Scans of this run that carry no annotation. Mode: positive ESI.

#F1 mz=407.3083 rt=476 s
184.0781 100
264.2702 28
125.0085 14
264.2336 12
265.2667 11
185.0754 10
107.0923 4
186.0845 4
360.3257 4
111.0886 3
134.9909 3
125.0355 3
133.1045 3
184.0200 3

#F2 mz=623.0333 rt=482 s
623.0313 100
540.0073 95
477.9920 41
558.0121 39
475.9958 20
393.9694 18
455.9821 17
415.9683 16
413.9744 16
331.9584 14
351.9643 13
540.9974 10
289.9500 10
287.9485 8

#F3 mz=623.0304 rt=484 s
540.0071 100
623.0325 82
477.9898 37
558.0139 29
413.9759 29
475.9847 26
393.9699 24
541.0089 19
455.9958 16
351.9583 13
289.9431 12
290.9228 11
331.9520 11
415.9785 10

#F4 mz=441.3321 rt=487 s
441.3285 100
438.3433 5

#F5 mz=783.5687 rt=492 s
184.0759 100
393.2980 26
413.2644 23
394.3046 7
185.0809 4
414.2664 4

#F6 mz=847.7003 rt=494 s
184.0755 100
435.3419 26
436.3492 11
662.4715 5
661.4918 5
830.5583 5
185.0772 4
661.4514 4
663.4885 4

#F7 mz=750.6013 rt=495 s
413.2647 100
414.2673 32
184.0749 26
301.1404 12
302.1459 4
415.2708 4
189.0241 4
414.2035 4
185.0830 3
184.0247 3

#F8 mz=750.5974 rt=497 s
184.0741 100
413.2643 79
414.2678 22
301.1420 10
185.0764 8
415.2799 5
186.0820 5
413.1794 5
184.0180 4
216.9274 4
747.4866 3
360.3197 3
226.9499 3

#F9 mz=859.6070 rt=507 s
441.2943 100
184.0756 33
442.3008 24
443.3045 7
442.2568 6
315.1549 6
675.4843 5
226.9528 4
158.9775 4
185.0829 3
441.1555 3

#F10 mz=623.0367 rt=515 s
540.0063 100
623.0367 94
558.0174 45
477.9932 41
475.9985 27
413.9744 22
393.9663 21
331.9501 16
455.9710 14
415.9684 13
373.9637 11
352.9425 11
289.9380 10
353.9546 10

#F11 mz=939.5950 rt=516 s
939.6000 100
226.9576 4
184.0720 4
937.5859 4
146.9821 2
158.9663 2
736.4460 2
301.1839 2
226.9280 2
216.9301 2
457.3380 2
305.9824 1
184.0374 1
691.4372 1

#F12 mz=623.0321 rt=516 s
540.0089 100
623.0334 88
477.9926 49
558.0233 29
475.9997 22
413.9777 20
393.9667 19
455.9828 18
541.0020 14
289.9479 14
395.9716 13
415.9745 12
331.9572 10
287.9409 9

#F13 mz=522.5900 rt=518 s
457.3288 100
184.8807 52
98.9918 45
252.8620 42
456.2829 38
455.2828 36

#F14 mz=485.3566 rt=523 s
485.3542 100
184.8936 16
216.9247 11
250.1362 11
483.3779 10
280.9996 9

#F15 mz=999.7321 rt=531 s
553.3873 100
313.1798 59
554.3908 34
314.1831 12
555.3927 10
263.1977 4
315.1785 3

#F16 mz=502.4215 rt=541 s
502.4251 100
184.8895 26
158.9679 8
226.9592 7
250.1356 6
252.8752 6
320.8731 4
186.8908 4
437.1932 4
160.9745 4
162.0526 3

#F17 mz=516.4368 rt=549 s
516.4396 100
184.8861 7
513.4006 6
176.0249 5
107.9665 4
200.9545 4
247.0649 4
175.0387 4
250.1478 3
514.3774 3

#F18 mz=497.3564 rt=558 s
158.9684 100
226.9550 43
497.3617 19
343.1898 8
294.9363 7
184.8576 5
438.9337 5
191.0780 5

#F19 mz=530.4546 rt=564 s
530.4493 100
158.9689 30
226.9558 28
200.9579 17
190.9212 9
283.2672 5
186.9948 5
418.9036 4
389.2955 4
471.0151 4

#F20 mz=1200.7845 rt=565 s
1200.7810 100
239.0975 14
1197.7720 10
299.0586 8
1198.7643 7
1197.6863 5
240.1037 5
356.0698 5
429.0909 4
352.9030 4
503.0810 4
336.9254 4
429.0259 4
415.0123 3

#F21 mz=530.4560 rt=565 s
530.4501 100
158.9641 31
226.9525 11
120.9941 8
200.9601 6
248.1794 5

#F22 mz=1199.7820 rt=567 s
1199.7825 100
1197.7649 4
226.9556 4
359.0349 3
300.0763 3
1197.7108 3
355.0659 3
429.0784 3
430.9242 3
239.0980 2
295.0982 2
733.0763 2
167.0517 2
239.0657 2

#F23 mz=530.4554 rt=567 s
530.4536 100
158.9658 14
200.9489 4
226.9385 4
527.2790 3
250.1459 2
527.3734 2
126.0141 2
250.0625 2

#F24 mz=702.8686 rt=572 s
226.9524 100
645.3698 50
158.9701 34
646.3736 29
226.9165 9
294.9316 9
227.9581 8
362.9120 8
633.4936 7
362.8414 6
162.0540 5
647.3600 5
645.2415 5
161.0270 4

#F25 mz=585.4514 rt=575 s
585.4473 100
226.9542 23
158.9697 14
529.3908 12
184.8976 6
244.9741 6
216.9248 6
177.0585 5
320.8699 5
557.9583 5
527.4120 5
252.8699 5
256.2643 5
582.5156 5

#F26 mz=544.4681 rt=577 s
544.4653 100
135.0104 6
134.0243 5
206.8743 5
184.8929 5
213.0157 5
134.9883 5
148.0346 5
216.8929 4
216.9339 4
542.4449 4
226.9557 4
200.9397 4
235.1330 4

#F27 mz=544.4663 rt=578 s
544.4652 100
135.0061 29
216.9194 11
202.9949 10
216.9027 8
200.9496 7
158.9641 6
99.0694 6
270.9837 6
542.4136 6
250.1421 5
293.9805 5
255.2394 5
282.0065 5

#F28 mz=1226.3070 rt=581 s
1226.3059 100
226.9533 26
356.0701 22
299.0681 14
355.0722 14
371.0907 10
372.0845 10
359.0358 9
362.9220 8
431.0740 8
430.0883 8
239.0905 8
361.0336 7
373.0974 7

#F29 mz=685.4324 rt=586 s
685.4321 100

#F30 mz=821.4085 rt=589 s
685.4306 100
686.4377 46
687.4424 14
226.9535 8
685.2673 4
686.3080 4
158.1522 3
688.4623 3

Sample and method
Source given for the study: animalia
Acquired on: maXis
Preparation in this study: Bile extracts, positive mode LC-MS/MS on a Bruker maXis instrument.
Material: bile
Method: positive mode LC-MS/MS, maXis
Project: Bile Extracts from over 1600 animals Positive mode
